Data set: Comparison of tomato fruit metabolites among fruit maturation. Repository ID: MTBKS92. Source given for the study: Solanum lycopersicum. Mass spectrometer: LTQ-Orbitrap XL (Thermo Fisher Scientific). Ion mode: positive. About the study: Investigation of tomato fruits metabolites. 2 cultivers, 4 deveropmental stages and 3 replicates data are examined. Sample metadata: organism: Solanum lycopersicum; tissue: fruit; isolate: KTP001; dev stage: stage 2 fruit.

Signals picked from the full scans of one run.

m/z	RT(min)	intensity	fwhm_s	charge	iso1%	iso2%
346.956	26.14	4.0e4	34	-	-	-
273.169	26.14	3.8e4	25	-	-	-
201.112	26.14	3.8e4	157	-	-	-
464.230	26.14	3.7e4	20	-	-	-
209.117	26.14	3.2e4	35	-	-	-
575.254	26.17	7.3e4	20	-	-	-
371.316	26.17	7.1e4	591	-	-	-
545.758	26.17	5.8e4	18	-	-	-
1085.574	26.17	5.5e4	12	-	-	-
211.133	26.17	5.5e4	118	-	-	-
199.207	26.17	5.1e4	10	-	-	-
304.175	26.17	5.0e4	111	-	-	-
1092.551	26.17	4.5e4	16	-	-	-
111.044	26.17	3.3e4	47	-	-	-
345.191	26.17	3.2e4	20	-	-	-
123.080	26.20	1.5e5	372	-	-	-
255.159	26.20	6.5e4	170	-	-	-
197.117	26.20	5.5e4	79	-	-	-
578.479	26.20	4.9e4	13	-	-	-
387.274	26.20	3.7e4	8	-	-	-
348.202	26.20	3.6e4	167	-	-	-
903.467	26.20	3.6e4	13	-	-	-
269.138	26.20	3.5e4	89	-	-	-
253.180	26.20	3.4e4	17	-	-	-
155.107	26.23	8.2e4	196	-	-	-
111.080	26.23	5.9e4	32	-	-	-
187.126	26.23	5.2e4	38	-	-	-
153.091	26.23	4.8e4	55	-	-	-
213.112	26.23	3.9e4	46	-	-	-
151.097	26.23	3.7e4	41	-	-	-
327.053	26.26	7.2e4	9	-	-	-
171.102	26.26	7.0e4	68	-	-	-
578.429	26.26	5.4e4	9	-	-	-
215.128	26.26	5.1e4	447	-	-	-
327.060	26.29	8.6e4	11	-	-	-
199.201	26.29	7.3e4	35	-	-	-
235.175	26.29	4.7e4	21	-	-	-
406.243	26.29	3.6e4	84	-	-	-
696.192	26.32	1.1e5	12	-	-	-
199.180	26.32	9.3e4	92	-	-	-
290.196	26.32	8.2e4	70	-	-	-
141.091	26.32	7.2e4	73	-	-	-
306.191	26.32	5.7e4	78	-	-	-
274.165	26.32	4.8e4	78	-	-	-
289.165	26.32	4.4e4	26	-	-	-
641.270	26.32	4.4e4	49	-	-	-
378.212	26.32	3.9e4	24	-	-	-
146.081	26.32	3.1e4	20	-	-	-
679.166	26.36	7.5e4	12	-	-	-
901.480	26.36	3.7e4	14	-	-	-
578.814	26.39	3.2e4	14	-	-	-
499.123	26.39	3.1e4	8	-	-	-
318.191	26.46	7.0e4	88	-	-	-
320.207	26.46	4.2e4	18	-	-	-
578.681	26.49	4.4e4	16	-	-	-
1035.538	26.53	1.3e5	12	1	50	11
1070.575	26.53	7.1e4	12	1	68	-
1004.542	26.53	5.4e4	12	1	52	-
740.458	26.53	5.1e4	10	-	-	-
236.178	26.53	3.3e4	48	-	-	-
523.254	26.56	1.3e5	12	1	27	-
275.201	26.56	8.0e4	12	-	-	-
235.184	26.56	6.5e4	14	-	-	-
748.303	26.56	5.4e4	12	-	-	-
288.181	26.59	5.1e4	84	-	-	-
262.165	26.59	4.3e4	76	-	-	-
578.541	26.59	3.9e4	32	-	-	-
216.196	26.63	7.7e4	14	-	-	-
327.055	26.63	4.6e4	22	-	-	-
560.306	26.66	4.1e4	20	-	-	-
273.076	26.69	4.0e4	14	-	-	-
199.203	26.73	6.2e4	20	-	-	-
294.243	26.73	3.1e4	16	-	-	-
1049.553	26.79	3.6e4	14	1	40	-
199.205	26.82	5.3e4	14	-	-	-
235.188	26.82	3.5e4	34	-	-	-
199.207	26.86	5.6e4	24	-	-	-
318.227	26.86	4.8e4	188	-	-	-
327.049	26.86	4.5e4	14	-	-	-
390.249	26.86	4.4e4	93	-	-	-
938.533	26.86	4.3e4	12	-	-	-
348.238	26.86	3.7e4	47	-	-	-
235.185	26.89	8.2e4	21	-	-	-
352.233	26.89	5.7e4	77	-	-	-
374.254	26.89	4.0e4	33	-	-	-
408.259	26.92	4.0e4	76	-	-	-
199.210	26.95	6.4e4	19	-	-	-
246.170	26.95	4.1e4	87	-	-	-
334.222	26.99	5.2e4	307	-	-	-
327.029	26.99	4.9e4	23	-	-	-
235.175	26.99	4.8e4	21	-	-	-
404.264	26.99	4.4e4	48	-	-	-
420.259	26.99	3.9e4	80	-	-	-
436.342	27.05	5.8e4	73	-	-	-
364.233	27.05	5.4e4	75	-	-	-
327.037	27.11	4.8e4	8	-	-	-
578.556	27.11	3.8e4	21	-	-	-
645.292	27.18	2.2e5	11	1	37	7
807.345	27.18	2.2e5	11	1	41	13
167.013	27.24	6.8e4	848	-	-	-
350.217	27.24	5.0e4	78	-	-	-
316.212	27.24	3.9e4	72	-	-	-
392.264	27.24	3.4e4	66	-	-	-
661.287	27.27	1.4e5	11	1	26	-
235.184	27.30	7.6e4	18	-	-	-
235.177	27.30	7.1e4	19	-	-	-
578.407	27.30	4.0e4	38	-	-	-
199.212	27.33	6.1e4	33	-	-	-
327.055	27.36	3.7e4	15	-	-	-
523.254	27.39	1.9e5	12	1	32	-
199.208	27.39	5.6e4	25	-	-	-
578.355	27.39	3.3e4	17	-	-	-
541.264	27.42	1.9e5	10	1	28	-
275.200	27.42	1.4e5	12	1	16	-
558.291	27.42	1.1e5	12	1	29	-
327.038	27.45	5.2e4	17	-	-	-
274.201	27.45	4.3e4	91	-	-	-
578.363	27.45	4.2e4	31	-	-	-
273.089	27.50	4.1e4	19	-	-	-
578.219	27.50	3.7e4	8	-	-	-
578.397	27.53	4.0e4	19	-	-	-
190.064	27.53	3.9e4	33	-	-	-
578.414	27.55	5.0e4	31	-	-	-
578.451	27.55	4.3e4	24	-	-	-
190.060	27.55	4.1e4	36	-	-	-
190.050	27.55	4.0e4	33	-	-	-
578.347	27.55	3.7e4	16	-	-	-
190.075	27.55	3.7e4	34	-	-	-
273.060	27.58	1.0e5	8	-	-	-
273.092	27.58	8.2e4	11	-	-	-
273.090	27.58	7.1e4	12	-	-	-
199.214	27.58	6.8e4	12	-	-	-
147.044	27.58	6.7e4	16	-	-	-
1181.595	27.58	6.5e4	9	1	54	33
273.097	27.58	5.2e4	11	-	-	-
273.057	27.58	4.3e4	14	-	-	-
190.057	27.58	4.3e4	31	-	-	-
190.046	27.58	4.2e4	33	-	-	-
190.067	27.58	3.8e4	34	-	-	-
190.071	27.58	3.7e4	36	-	-	-
176.528	27.58	3.7e4	22	-	-	-
190.042	27.58	3.6e4	33	-	-	-
190.038	27.58	3.4e4	33	-	-	-
578.331	27.61	4.3e4	32	-	-	-
578.439	27.61	3.7e4	21	-	-	-
578.484	27.61	3.4e4	24	-	-	-
368.022	27.63	2.0e5	16	1	15	7
273.065	27.63	1.3e5	9	-	-	-
273.083	27.63	1.2e5	17	-	-	-
273.086	27.63	1.1e5	11	-	-	-
153.018	27.63	7.8e4	14	-	-	-
578.580	27.63	3.7e4	11	-	-	-
592.421	27.63	3.5e4	9	-	-	-
273.095	27.63	3.3e4	14	-	-	-
569.102	27.66	1.1e5	14	1	36	-
357.028	27.66	8.4e4	17	-	-	-
327.049	27.66	5.5e4	17	-	-	-
341.051	27.66	3.7e4	19	-	-	-
343.039	27.66	3.7e4	19	-	-	-
273.082	27.68	1.9e5	14	-	-	-
327.058	27.71	5.8e4	11	-	-	-
578.493	27.71	3.7e4	31	-	-	-
578.510	27.71	3.1e4	20	-	-	-
578.386	27.74	3.8e4	46	-	-	-
327.036	27.79	5.6e4	10	-	-	-
578.354	27.79	3.2e4	21	-	-	-
741.442	27.82	3.6e4	14	1	56	-
235.184	27.85	7.8e4	13	-	-	-
264.232	27.91	1.1e5	14	1	22	-
448.290	27.91	3.3e4	17	-	-	-
141.959	27.94	1.2e5	666	-	-	-
235.177	27.94	6.2e4	11	-	-	-
327.026	27.97	4.9e4	9	-	-	-
542.260	28.00	6.0e4	11	1	38	-
578.231	28.00	3.3e4	36	-	-	-
327.032	28.03	4.5e4	8	-	-	-
578.546	28.06	3.5e4	25	-	-	-
199.217	28.12	6.4e4	30	-	-	-
235.184	28.16	5.9e4	11	-	-	-
775.448	28.19	4.9e4	9	1	42	-
578.127	28.19	3.6e4	13	-	-	-
586.249	28.22	4.6e4	11	-	-	-
578.200	28.22	3.5e4	25	-	-	-
578.410	28.22	3.2e4	21	-	-	-
578.354	28.25	4.2e4	13	-	-	-
578.292	28.32	3.5e4	19	-	-	-
327.019	28.38	5.4e4	11	-	-	-
578.395	28.38	3.8e4	19	-	-	-
578.562	28.38	3.1e4	17	-	-	-
214.180	28.44	1.8e5	30	1	22	-
199.219	28.44	6.7e4	28	-	-	-
327.012	28.44	4.7e4	17	-	-	-
578.328	28.44	3.1e4	26	-	-	-
235.175	28.50	4.9e4	23	-	-	-
578.554	28.60	3.8e4	8	-	-	-
918.506	28.66	1.5e5	11	1	36	-
199.221	28.69	4.3e4	13	-	-	-
594.400	28.69	4.1e4	15	1	42	-
327.016	28.69	3.8e4	27	-	-	-
327.007	28.69	3.4e4	11	-	-	-
